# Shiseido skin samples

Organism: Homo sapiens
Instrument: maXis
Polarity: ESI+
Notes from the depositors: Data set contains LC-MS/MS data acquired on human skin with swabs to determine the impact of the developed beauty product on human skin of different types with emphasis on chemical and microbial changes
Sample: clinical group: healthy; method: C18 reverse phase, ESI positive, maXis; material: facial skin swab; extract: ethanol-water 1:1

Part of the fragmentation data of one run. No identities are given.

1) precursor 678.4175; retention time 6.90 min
ion at 89.0572, 5
ion at 133.0892, 6
ion at 163.0279, 2
ion at 175.1016, 4
ion at 177.1133, 5
ion at 188.0949, 3
ion at 213.1622, 3
ion at 214.1556, 2
ion at 219.2128, 4
ion at 233.1194, 2
ion at 277.0891, 3
ion at 281.2445, 10
ion at 282.2552, 4
ion at 341.7569, 3
ion at 345.3211, 3
ion at 345.7136, 4
ion at 377.1554, 3
ion at 394.2487, 4
ion at 468.4959, 3
ion at 541.6360, 4
ion at 548.7858, 3
ion at 565.9460, 3
ion at 612.4056, 4
ion at 667.4470, 4
ion at 675.4694, 3
ion at 675.9404, 11
ion at 676.4480, 4
ion at 678.4142, 100

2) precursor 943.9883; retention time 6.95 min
ion at 177.1062, 8
ion at 205.1584, 11
ion at 207.0612, 5
ion at 222.9176, 7
ion at 239.1495, 8
ion at 303.2374, 9
ion at 403.2627, 11
ion at 407.9055, 8
ion at 416.2314, 6
ion at 440.6902, 14
ion at 471.2404, 5
ion at 510.3341, 10
ion at 518.8010, 5
ion at 616.9291, 5
ion at 620.3560, 7
ion at 660.3938, 8
ion at 692.7808, 5
ion at 735.4733, 11
ion at 809.6266, 7
ion at 828.4241, 7
ion at 844.8915, 12
ion at 845.4196, 12
ion at 847.9262, 6
ion at 879.7646, 10
ion at 888.5070, 5
ion at 911.4869, 7
ion at 940.5837, 13
ion at 943.9876, 100

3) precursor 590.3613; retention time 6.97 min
ion at 97.1011, 11
ion at 121.1091, 15
ion at 177.1383, 10
ion at 269.2455, 10
ion at 281.2476, 22
ion at 286.0952, 11
ion at 290.8996, 12
ion at 305.1676, 14
ion at 316.9366, 12
ion at 346.2084, 11
ion at 390.3491, 11
ion at 403.2669, 10
ion at 417.1721, 10
ion at 418.2592, 16
ion at 456.2307, 10
ion at 457.9260, 13
ion at 460.8415, 11
ion at 464.2613, 10
ion at 471.2362, 16
ion at 495.3336, 12
ion at 533.1956, 15
ion at 567.6903, 14
ion at 568.2985, 12
ion at 570.8370, 10
ion at 587.3548, 13
ion at 587.3904, 16
ion at 588.3986, 12
ion at 590.3677, 100

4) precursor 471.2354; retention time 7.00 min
ion at 159.0692, 5
ion at 195.1240, 3
ion at 200.9238, 3
ion at 248.0740, 3
ion at 289.2184, 4
ion at 293.1352, 4
ion at 303.2187, 3
ion at 315.1908, 3
ion at 316.0155, 5
ion at 338.1427, 3
ion at 338.7023, 3
ion at 347.2606, 3
ion at 351.2847, 4
ion at 359.2599, 2
ion at 391.3364, 4
ion at 392.2872, 3
ion at 392.3456, 7
ion at 405.2020, 3
ion at 407.2635, 3
ion at 409.3270, 3
ion at 438.3899, 3
ion at 443.9471, 4
ion at 449.2602, 4
ion at 450.2521, 3
ion at 468.9373, 5
ion at 469.2217, 2
ion at 469.3115, 5
ion at 471.2348, 100

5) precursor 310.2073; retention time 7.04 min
ion at 159.0805, 9
ion at 161.0617, 5
ion at 165.0427, 4
ion at 212.0910, 6
ion at 215.0955, 6
ion at 230.1507, 8
ion at 237.1016, 4
ion at 238.1502, 10
ion at 242.9210, 7
ion at 251.1340, 5
ion at 271.1306, 6
ion at 273.3300, 3
ion at 274.1785, 50
ion at 291.1446, 8
ion at 292.1511, 2
ion at 293.2810, 5
ion at 294.1690, 4
ion at 304.8625, 6
ion at 310.2102, 100

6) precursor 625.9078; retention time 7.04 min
ion at 103.0780, 16
ion at 123.1160, 6
ion at 203.9927, 6
ion at 223.1509, 6
ion at 233.0782, 7
ion at 249.1721, 6
ion at 255.2294, 100
ion at 255.2931, 7
ion at 256.2412, 25
ion at 257.2469, 7
ion at 270.2458, 6
ion at 278.7867, 7
ion at 283.1580, 7
ion at 292.2076, 8
ion at 294.2314, 7
ion at 407.8433, 7
ion at 412.3591, 6
ion at 417.2252, 6
ion at 431.0043, 6
ion at 448.1104, 6
ion at 577.8200, 8
ion at 578.3509, 6
ion at 604.9819, 6
ion at 614.9199, 7
ion at 622.8806, 6
ion at 623.4315, 11
ion at 623.9526, 16
ion at 625.9081, 34

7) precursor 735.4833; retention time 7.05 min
ion at 159.1148, 4
ion at 219.0628, 3
ion at 227.1229, 4
ion at 283.2669, 3
ion at 284.2581, 3
ion at 291.1468, 3
ion at 309.1537, 3
ion at 311.8173, 3
ion at 337.1044, 5
ion at 352.8722, 3
ion at 420.2137, 3
ion at 421.2153, 3
ion at 451.2563, 3
ion at 463.3157, 3
ion at 488.2076, 4
ion at 493.3575, 3
ion at 504.2585, 4
ion at 519.3818, 4
ion at 529.7935, 4
ion at 538.4047, 3
ion at 547.3033, 3
ion at 563.7834, 3
ion at 619.3966, 5
ion at 639.1177, 4
ion at 641.4193, 4
ion at 646.1183, 3
ion at 733.5002, 3
ion at 735.4917, 100

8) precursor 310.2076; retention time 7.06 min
ion at 175.0942, 20
ion at 182.1095, 17
ion at 183.0530, 21
ion at 192.1833, 16
ion at 215.0988, 6
ion at 217.0748, 10
ion at 234.1101, 11
ion at 237.0886, 3
ion at 238.1498, 50
ion at 252.1212, 17
ion at 273.1709, 27
ion at 274.1788, 64
ion at 275.6948, 3
ion at 277.1232, 12
ion at 279.1573, 18
ion at 291.3637, 12
ion at 293.2825, 11
ion at 310.2075, 100

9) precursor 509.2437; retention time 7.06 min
ion at 97.0988, 9
ion at 110.0669, 7
ion at 137.0160, 8
ion at 189.0433, 8
ion at 207.0954, 7
ion at 233.0734, 6
ion at 251.1644, 6
ion at 253.1835, 17
ion at 255.2284, 6
ion at 258.9572, 6
ion at 271.1953, 31
ion at 277.1302, 6
ion at 289.2041, 19
ion at 309.2660, 6
ion at 310.1968, 8
ion at 359.2376, 8
ion at 403.2764, 14
ion at 408.0719, 8
ion at 429.2859, 14
ion at 430.2934, 9
ion at 438.8381, 7
ion at 442.2172, 6
ion at 447.2953, 40
ion at 450.2564, 7
ion at 451.4796, 6
ion at 498.4937, 13
ion at 507.4917, 6
ion at 509.2473, 100

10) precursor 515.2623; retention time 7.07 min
ion at 117.0643, 5
ion at 125.0623, 6
ion at 133.0888, 8
ion at 133.1039, 11
ion at 134.0850, 5
ion at 177.1095, 13
ion at 201.0255, 6
ion at 217.1497, 6
ion at 221.1512, 4
ion at 225.0259, 5
ion at 228.9739, 5
ion at 239.1443, 7
ion at 259.1215, 4
ion at 270.1179, 7
ion at 307.1095, 5
ion at 395.3288, 5
ion at 400.3504, 5
ion at 435.3686, 20
ion at 436.3802, 6
ion at 455.3375, 6
ion at 472.1846, 6
ion at 480.3824, 6
ion at 481.2942, 5
ion at 485.1673, 4
ion at 497.2791, 7
ion at 509.6169, 4
ion at 513.2557, 7
ion at 515.2627, 100

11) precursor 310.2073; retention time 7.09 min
ion at 127.0360, 5
ion at 182.1060, 10
ion at 201.0789, 15
ion at 205.0675, 6
ion at 219.0939, 7
ion at 229.1406, 9
ion at 238.1451, 7
ion at 241.0749, 5
ion at 270.9419, 5
ion at 274.1786, 49
ion at 275.1770, 2
ion at 278.1312, 7
ion at 289.3331, 2
ion at 291.1581, 8
ion at 292.9602, 5
ion at 300.1764, 8
ion at 303.1219, 5
ion at 306.6860, 11
ion at 310.2107, 100

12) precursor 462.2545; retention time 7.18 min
ion at 103.0789, 2
ion at 111.0499, 2
ion at 133.0858, 3
ion at 147.1013, 4
ion at 148.1045, 2
ion at 165.1091, 3
ion at 191.1314, 2
ion at 221.1459, 3
ion at 231.1508, 2
ion at 255.2301, 30
ion at 255.2745, 2
ion at 256.2309, 4
ion at 268.0117, 2
ion at 269.2485, 2
ion at 283.2597, 6
ion at 323.2126, 2
ion at 324.3354, 4
ion at 406.3062, 2
ion at 420.2241, 2
ion at 444.2460, 53
ion at 445.2465, 13
ion at 446.2262, 2
ion at 446.2635, 3
ion at 453.2434, 3
ion at 453.4016, 2
ion at 459.3572, 2
ion at 460.3004, 5
ion at 462.2563, 100

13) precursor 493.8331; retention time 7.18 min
ion at 97.0916, 4
ion at 101.0596, 3
ion at 133.0875, 5
ion at 147.1025, 14
ion at 162.0845, 3
ion at 181.0845, 5
ion at 241.1112, 4
ion at 255.2322, 100
ion at 256.2347, 31
ion at 276.1487, 5
ion at 283.1725, 6
ion at 307.0393, 5
ion at 311.2957, 3
ion at 312.3065, 4
ion at 323.2022, 3
ion at 323.2567, 4
ion at 333.1872, 8
ion at 367.2142, 5
ion at 372.2381, 4
ion at 413.3217, 4
ion at 421.2476, 5
ion at 462.2588, 14
ion at 468.2812, 4
ion at 479.3869, 7
ion at 491.2848, 4
ion at 491.3678, 5

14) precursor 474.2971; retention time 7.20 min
ion at 103.0769, 5
ion at 111.1200, 4
ion at 150.9999, 4
ion at 179.0688, 4
ion at 184.0980, 3
ion at 193.1718, 3
ion at 193.1935, 4
ion at 212.2083, 4
ion at 251.0773, 4
ion at 255.2326, 77
ion at 256.2386, 24
ion at 279.0578, 5
ion at 281.2454, 6
ion at 283.2739, 4
ion at 289.1897, 4
ion at 367.2078, 4
ion at 375.1061, 4
ion at 377.2163, 6
ion at 389.1736, 4
ion at 463.2622, 5
ion at 463.3128, 3
ion at 471.3071, 6
ion at 471.7922, 10
ion at 474.2970, 100

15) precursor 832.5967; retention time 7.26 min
ion at 103.0754, 4
ion at 117.0905, 4
ion at 162.0175, 10
ion at 255.2308, 100
ion at 256.2361, 13
ion at 406.3011, 3
ion at 428.2794, 46
ion at 429.2796, 11
ion at 832.5997, 92

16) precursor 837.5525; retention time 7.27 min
ion at 131.0698, 1
ion at 142.0334, 1
ion at 162.0179, 1
ion at 255.2340, 5
ion at 256.2369, 3
ion at 311.2924, 2
ion at 312.3042, 1
ion at 324.3212, 1
ion at 327.2094, 1
ion at 333.1072, 1
ion at 384.1859, 2
ion at 406.3063, 1
ion at 428.2766, 5
ion at 429.2825, 6
ion at 430.2878, 2
ion at 444.2495, 1
ion at 451.2711, 2
ion at 461.2816, 1
ion at 527.9594, 1
ion at 609.3570, 1
ion at 610.3193, 1
ion at 615.3627, 1
ion at 813.8584, 1
ion at 833.5297, 1
ion at 833.6028, 3
ion at 834.5825, 1
ion at 835.5406, 2
ion at 837.5534, 100

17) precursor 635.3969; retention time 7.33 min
ion at 131.0690, 9
ion at 133.0834, 10
ion at 133.9750, 11
ion at 277.0963, 9
ion at 283.2639, 30
ion at 284.2690, 14
ion at 289.1628, 12
ion at 309.2798, 6
ion at 339.2272, 8
ion at 351.1305, 7
ion at 387.8338, 9
ion at 417.1937, 9
ion at 450.2785, 9
ion at 486.3159, 6
ion at 511.3168, 7
ion at 519.2706, 7
ion at 543.3806, 11
ion at 578.4142, 8
ion at 590.3529, 8
ion at 598.6756, 7
ion at 609.8217, 8
ion at 614.0881, 7
ion at 621.4737, 11
ion at 632.7234, 10
ion at 632.9258, 7
ion at 633.3912, 27
ion at 633.4329, 44
ion at 635.3989, 100

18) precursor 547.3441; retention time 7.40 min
ion at 89.0584, 32
ion at 97.0982, 28
ion at 107.0877, 27
ion at 161.1315, 29
ion at 196.0816, 36
ion at 214.0722, 23
ion at 235.1289, 19
ion at 253.2065, 24
ion at 259.0858, 25
ion at 269.2482, 55
ion at 283.2619, 100
ion at 287.0298, 24
ion at 368.0701, 18
ion at 473.3507, 27
ion at 492.7604, 19
ion at 503.3129, 24
ion at 510.3793, 31
ion at 515.3522, 70
ion at 515.4079, 25
ion at 531.3251, 23
ion at 532.1998, 19
ion at 532.2750, 19
ion at 536.9958, 25
ion at 544.3480, 72
ion at 545.3299, 18
ion at 545.3929, 44
ion at 545.6219, 21
ion at 547.3449, 79

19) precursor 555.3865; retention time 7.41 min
ion at 87.0795, 3
ion at 147.0837, 2
ion at 152.0778, 3
ion at 241.1274, 2
ion at 251.0380, 2
ion at 257.2389, 1
ion at 263.0530, 2
ion at 294.1906, 3
ion at 301.2600, 2
ion at 309.2931, 2
ion at 312.3032, 2
ion at 341.2603, 3
ion at 344.8453, 3
ion at 389.3386, 3
ion at 439.9554, 2
ion at 444.2474, 3
ion at 458.2988, 2
ion at 490.1458, 3
ion at 497.0058, 3
ion at 524.2967, 2
ion at 535.2374, 2
ion at 536.3548, 1
ion at 537.4391, 2
ion at 548.4855, 2
ion at 552.6379, 4
ion at 553.2795, 2
ion at 553.3671, 2
ion at 555.3848, 100

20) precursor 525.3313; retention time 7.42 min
ion at 179.9715, 7
ion at 189.1145, 33
ion at 205.9865, 37
ion at 270.2467, 16
ion at 283.2606, 38
ion at 310.2766, 19
ion at 311.2993, 19
ion at 368.2906, 27
ion at 397.2743, 9
ion at 462.2350, 31
ion at 464.2711, 35
ion at 469.3477, 27
ion at 471.2977, 18
ion at 480.8817, 24
ion at 483.3259, 18
ion at 488.7749, 27
ion at 499.2345, 14
ion at 500.7514, 19
ion at 522.8546, 20
ion at 523.2450, 17
ion at 523.3397, 22
ion at 523.3745, 25
ion at 523.5933, 20
ion at 525.3320, 100

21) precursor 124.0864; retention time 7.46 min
ion at 107.0578, 4
ion at 124.0865, 100

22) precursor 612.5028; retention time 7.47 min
ion at 117.0905, 33
ion at 131.1384, 39
ion at 137.1361, 34
ion at 146.1266, 31
ion at 217.1818, 51
ion at 232.1357, 43
ion at 249.1714, 31
ion at 251.2054, 27
ion at 255.2331, 100
ion at 270.2529, 23
ion at 277.1007, 30
ion at 289.2399, 33
ion at 291.2122, 26
ion at 292.2169, 28
ion at 309.2787, 37
ion at 313.7878, 26
ion at 383.8151, 33
ion at 410.8255, 23
ion at 429.3865, 24
ion at 447.3059, 23
ion at 450.2416, 27
ion at 505.3284, 23
ion at 515.3291, 32
ion at 519.2777, 27
ion at 538.4061, 22
ion at 583.1057, 24
ion at 595.5046, 49
ion at 610.9265, 32

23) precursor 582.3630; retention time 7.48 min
ion at 125.0973, 6
ion at 144.9389, 8
ion at 175.1460, 5
ion at 177.1108, 6
ion at 187.0950, 6
ion at 193.0868, 7
ion at 208.1105, 7
ion at 236.1414, 10
ion at 288.1431, 7
ion at 308.8232, 7
ion at 309.2786, 31
ion at 310.2796, 7
ion at 312.2646, 5
ion at 349.1808, 7
ion at 402.8344, 5
ion at 416.9239, 6
ion at 437.3564, 6
ion at 439.7483, 8
ion at 489.2625, 6
ion at 515.1449, 5
ion at 519.2625, 7
ion at 520.7920, 5
ion at 526.2852, 5
ion at 563.4088, 5
ion at 569.3429, 5
ion at 579.9307, 8
ion at 580.4149, 5
ion at 582.3636, 100

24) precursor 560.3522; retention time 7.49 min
ion at 87.0393, 7
ion at 123.0409, 6
ion at 196.0858, 9
ion at 217.1987, 6
ion at 266.2524, 7
ion at 272.2514, 4
ion at 283.1589, 6
ion at 291.2670, 5
ion at 295.2626, 5
ion at 309.2791, 43
ion at 310.2746, 14
ion at 335.2143, 5
ion at 352.1849, 6
ion at 356.9151, 7
ion at 420.2362, 6
ion at 429.3432, 8
ion at 460.3141, 9
ion at 469.2142, 5
ion at 521.2261, 10
ion at 523.2778, 5
ion at 535.3196, 5
ion at 539.5696, 3
ion at 552.4198, 2
ion at 557.3501, 3
ion at 557.4084, 12
ion at 557.6543, 2
ion at 560.3558, 100

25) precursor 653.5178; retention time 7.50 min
ion at 103.0825, 16
ion at 109.0984, 11
ion at 111.0855, 14
ion at 115.0838, 10
ion at 129.0962, 11
ion at 131.1066, 100
ion at 143.1049, 21
ion at 145.1241, 15
ion at 149.1214, 21
ion at 175.1308, 10
ion at 203.1631, 71
ion at 221.1790, 18
ion at 275.2202, 69
ion at 289.2411, 19
ion at 293.2369, 32
ion at 311.1983, 11
ion at 347.2809, 16
ion at 347.3250, 21
ion at 350.3051, 10
ion at 357.7271, 11
ion at 365.2928, 14
ion at 366.3025, 12
ion at 419.3355, 12
ion at 419.3866, 11
ion at 589.7778, 10
ion at 591.0566, 14
ion at 651.4283, 11
ion at 653.5198, 79

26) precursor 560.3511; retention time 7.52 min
ion at 133.0842, 19
ion at 148.1055, 30
ion at 237.1686, 8
ion at 275.0738, 14
ion at 283.1508, 11
ion at 301.1620, 30
ion at 304.3538, 14
ion at 309.2784, 30
ion at 310.2815, 24
ion at 328.1574, 16
ion at 329.2076, 10
ion at 364.2038, 13
ion at 393.2197, 12
ion at 423.3331, 28
ion at 467.8974, 7
ion at 468.8176, 20
ion at 482.2480, 12
ion at 487.8247, 20
ion at 503.2553, 26
ion at 518.9792, 18
ion at 540.3950, 16
ion at 555.7435, 12
ion at 557.4074, 13
ion at 558.3943, 10
ion at 560.3574, 100

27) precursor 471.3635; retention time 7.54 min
ion at 130.0450, 9
ion at 139.0685, 7
ion at 177.9857, 5
ion at 213.1651, 5
ion at 217.1319, 7
ion at 233.8594, 6
ion at 235.0813, 7
ion at 247.1689, 5
ion at 284.2355, 1
ion at 309.2943, 7
ion at 310.2774, 5
ion at 313.2049, 5
ion at 314.1687, 6
ion at 348.2563, 4
ion at 350.8430, 7
ion at 378.8515, 5
ion at 399.2877, 5
ion at 428.2803, 4
ion at 450.3671, 5
ion at 454.0336, 3
ion at 468.3226, 3
ion at 469.2874, 8
ion at 469.3507, 5
ion at 471.3663, 100

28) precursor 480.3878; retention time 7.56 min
ion at 133.0859, 7
ion at 147.1026, 9
ion at 205.1182, 4
ion at 219.0497, 6
ion at 239.2382, 6
ion at 253.1686, 6
ion at 254.9986, 6
ion at 255.2305, 100
ion at 256.2370, 8
ion at 275.9621, 4
ion at 278.9011, 5
ion at 281.2418, 6
ion at 283.2728, 5
ion at 321.8865, 5
ion at 339.2807, 3
ion at 387.3157, 4
ion at 462.3711, 4
ion at 463.3544, 7
ion at 480.3903, 25

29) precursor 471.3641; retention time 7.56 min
ion at 89.0520, 4
ion at 99.0761, 6
ion at 202.0381, 6
ion at 249.1170, 1
ion at 251.0341, 4
ion at 269.2853, 5
ion at 332.0852, 3
ion at 394.3214, 4
ion at 434.7557, 4
ion at 444.0340, 4
ion at 450.9489, 6
ion at 452.4243, 3
ion at 453.0469, 3
ion at 453.2939, 1
ion at 469.2961, 4
ion at 469.3553, 10
ion at 469.6687, 1
ion at 469.7871, 5
ion at 471.3671, 100

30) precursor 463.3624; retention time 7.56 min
ion at 133.0855, 45
ion at 134.0459, 45
ion at 184.9471, 38
ion at 197.1384, 31
ion at 255.2400, 100
ion at 257.7408, 5
ion at 262.1216, 31
ion at 309.2783, 48
ion at 333.0609, 20
ion at 360.3011, 29
ion at 372.8374, 38
ion at 373.3332, 19
ion at 427.1471, 35
ion at 427.2242, 25
ion at 443.3692, 24
ion at 444.9663, 24
ion at 445.0645, 16
ion at 446.3632, 13
ion at 449.3748, 28
